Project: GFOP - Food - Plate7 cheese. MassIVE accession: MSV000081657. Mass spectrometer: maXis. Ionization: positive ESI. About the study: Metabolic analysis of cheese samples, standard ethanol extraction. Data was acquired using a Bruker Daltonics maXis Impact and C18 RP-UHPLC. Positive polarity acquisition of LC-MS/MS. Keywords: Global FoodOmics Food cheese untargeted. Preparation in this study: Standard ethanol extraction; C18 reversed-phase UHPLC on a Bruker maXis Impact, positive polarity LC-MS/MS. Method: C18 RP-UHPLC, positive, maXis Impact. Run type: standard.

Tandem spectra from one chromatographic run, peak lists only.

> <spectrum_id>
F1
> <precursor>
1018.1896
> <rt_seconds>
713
m/z 231.219: 0.03
m/z 533.338: 0.03
m/z 823.536: 0.03
m/z 849.700: 0.11
m/z 850.705: 0.07
m/z 851.717: 0.03
m/z 881.573: 0.03
m/z 881.759: 0.03
m/z 883.777: 0.03
m/z 951.754: 0.02
m/z 1015.718: 0.04
m/z 1018.188: 1.00
//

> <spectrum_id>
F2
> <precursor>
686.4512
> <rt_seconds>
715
m/z 438.793: 0.02
m/z 467.307: 0.02
m/z 591.369: 0.02
m/z 670.787: 0.04
m/z 671.122: 0.05
m/z 671.454: 0.04
m/z 671.782: 0.02
m/z 683.429: 0.02
m/z 686.452: 1.00
//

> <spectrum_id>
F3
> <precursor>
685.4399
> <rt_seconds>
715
m/z 365.228: 0.03
m/z 423.264: 0.04
m/z 670.784: 0.08
m/z 671.119: 0.03
m/z 683.444: 0.06
m/z 685.437: 1.00
//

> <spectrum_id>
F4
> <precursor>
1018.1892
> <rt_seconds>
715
m/z 157.122: 0.02
m/z 533.340: 0.02
m/z 591.389: 0.02
m/z 649.404: 0.02
m/z 823.551: 0.01
m/z 849.695: 0.05
m/z 850.708: 0.02
m/z 851.702: 0.02
m/z 881.759: 0.01
m/z 883.780: 0.02
m/z 1015.210: 0.02
m/z 1015.706: 0.04
m/z 1016.204: 0.02
m/z 1018.184: 1.00
//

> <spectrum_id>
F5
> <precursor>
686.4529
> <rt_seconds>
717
m/z 87.046: 0.02
m/z 423.770: 0.02
m/z 670.782: 0.05
m/z 671.115: 0.04
m/z 671.447: 0.05
m/z 683.416: 0.02
m/z 686.452: 1.00
//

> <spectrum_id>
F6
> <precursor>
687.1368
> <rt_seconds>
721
m/z 389.253: 0.01
m/z 438.789: 0.01
m/z 559.516: 0.01
m/z 621.425: 0.01
m/z 670.794: 0.01
m/z 671.126: 0.02
m/z 684.443: 0.01
m/z 685.438: 0.15
m/z 687.137: 1.00
//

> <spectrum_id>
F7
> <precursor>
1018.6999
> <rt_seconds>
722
m/z 621.431: 0.02
m/z 680.468: 0.02
m/z 849.693: 0.07
m/z 850.694: 0.05
m/z 881.761: 0.03
m/z 883.757: 0.02
m/z 1018.705: 1.00
//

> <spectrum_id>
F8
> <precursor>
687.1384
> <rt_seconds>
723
m/z 186.123: 0.01
m/z 389.257: 0.01
m/z 438.289: 0.02
m/z 467.308: 0.01
m/z 685.313: 0.01
m/z 685.439: 0.12
m/z 687.140: 1.00
//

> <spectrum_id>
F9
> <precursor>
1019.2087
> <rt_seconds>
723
m/z 849.704: 0.10
m/z 850.697: 0.04
m/z 881.760: 0.05
m/z 882.760: 0.03
m/z 883.778: 0.03
m/z 909.769: 0.03
m/z 1017.688: 0.37
m/z 1019.213: 1.00
//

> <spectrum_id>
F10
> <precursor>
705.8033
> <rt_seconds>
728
m/z 539.351: 0.04
m/z 686.803: 0.07
m/z 687.134: 0.14
m/z 687.443: 0.05
m/z 690.130: 0.04
m/z 690.482: 0.07
m/z 691.130: 0.05
m/z 703.436: 0.06
m/z 705.804: 1.00
//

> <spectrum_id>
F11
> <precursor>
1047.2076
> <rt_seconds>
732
m/z 158.963: 0.03
m/z 226.952: 0.07
m/z 881.770: 0.03
m/z 907.782: 0.03
m/z 909.793: 0.14
m/z 910.795: 0.10
m/z 911.817: 0.04
m/z 1044.212: 0.03
m/z 1045.229: 0.04
m/z 1047.205: 1.00
//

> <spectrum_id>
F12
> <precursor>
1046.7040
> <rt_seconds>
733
m/z 158.964: 0.04
m/z 216.927: 0.03
m/z 226.949: 0.03
m/z 765.484: 0.04
m/z 882.767: 0.04
m/z 907.780: 0.04
m/z 909.789: 0.15
m/z 910.788: 0.08
m/z 911.794: 0.04
m/z 1046.702: 1.00
//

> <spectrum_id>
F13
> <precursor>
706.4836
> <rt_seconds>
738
m/z 291.232: 0.02
m/z 409.266: 0.03
m/z 467.308: 0.03
m/z 690.475: 0.05
m/z 690.801: 0.03
m/z 706.484: 1.00
//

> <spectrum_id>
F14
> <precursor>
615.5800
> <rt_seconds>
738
m/z 612.404: 0.05
m/z 615.582: 1.00
//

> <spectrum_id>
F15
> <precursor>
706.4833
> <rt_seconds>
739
m/z 690.473: 0.02
m/z 706.485: 1.00
//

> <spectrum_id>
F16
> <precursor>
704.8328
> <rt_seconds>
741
m/z 389.246: 1.00
m/z 409.264: 0.66
//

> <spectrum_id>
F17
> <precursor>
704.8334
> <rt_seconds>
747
m/z 351.221: 0.72
m/z 409.267: 1.00
//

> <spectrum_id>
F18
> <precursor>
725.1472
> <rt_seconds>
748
m/z 423.268: 0.06
m/z 510.327: 0.04
m/z 685.440: 0.16
m/z 706.150: 0.08
m/z 706.486: 0.08
m/z 706.807: 0.04
m/z 709.483: 0.06
m/z 709.820: 0.06
m/z 710.159: 0.05
m/z 725.150: 1.00
//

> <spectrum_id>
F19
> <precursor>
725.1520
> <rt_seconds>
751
m/z 475.295: 0.04
m/z 481.301: 0.06
m/z 685.437: 0.09
m/z 686.442: 0.09
m/z 706.151: 0.04
m/z 706.484: 0.10
m/z 709.479: 0.07
m/z 709.809: 0.05
m/z 710.150: 0.05
m/z 725.149: 1.00
//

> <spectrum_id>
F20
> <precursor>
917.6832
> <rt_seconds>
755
m/z 595.472: 0.06
m/z 849.573: 0.04
m/z 849.698: 1.00
m/z 850.702: 0.60
m/z 851.702: 0.18
m/z 852.719: 0.04
//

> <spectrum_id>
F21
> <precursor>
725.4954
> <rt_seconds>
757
m/z 685.435: 0.10
m/z 686.442: 0.10
m/z 725.493: 1.00
//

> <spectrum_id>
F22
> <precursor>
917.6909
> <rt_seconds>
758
m/z 549.497: 0.03
m/z 567.441: 0.02
m/z 571.463: 0.03
m/z 595.469: 0.03
m/z 849.543: 0.03
m/z 849.697: 1.00
m/z 850.702: 0.59
m/z 851.696: 0.17
m/z 852.721: 0.04
//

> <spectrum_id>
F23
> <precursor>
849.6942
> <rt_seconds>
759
m/z 571.477: 0.05
m/z 595.473: 0.05
m/z 849.699: 1.00
//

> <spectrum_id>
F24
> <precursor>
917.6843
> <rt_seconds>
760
m/z 573.490: 0.03
m/z 849.587: 0.04
m/z 849.699: 1.00
m/z 850.580: 0.03
m/z 850.700: 0.56
m/z 851.707: 0.16
m/z 852.700: 0.04
//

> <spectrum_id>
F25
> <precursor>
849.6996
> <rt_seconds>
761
m/z 549.498: 0.04
m/z 571.476: 0.06
m/z 572.472: 0.06
m/z 849.697: 1.00
//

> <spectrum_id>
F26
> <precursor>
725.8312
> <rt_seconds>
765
m/z 467.320: 0.02
m/z 685.438: 0.08
m/z 686.437: 0.04
m/z 725.831: 1.00
//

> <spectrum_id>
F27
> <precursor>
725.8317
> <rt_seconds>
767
m/z 685.432: 0.05
m/z 686.444: 0.03
m/z 725.832: 1.00
//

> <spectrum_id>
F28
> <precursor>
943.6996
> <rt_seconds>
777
m/z 594.457: 0.03
m/z 871.747: 0.04
m/z 875.713: 1.00
m/z 876.710: 0.65
m/z 877.716: 0.18
m/z 878.723: 0.08
m/z 881.748: 0.04
//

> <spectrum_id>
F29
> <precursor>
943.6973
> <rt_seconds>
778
m/z 597.487: 0.03
m/z 871.779: 0.03
m/z 875.711: 1.00
m/z 876.619: 0.04
m/z 876.716: 0.60
m/z 877.724: 0.16
m/z 878.709: 0.04
//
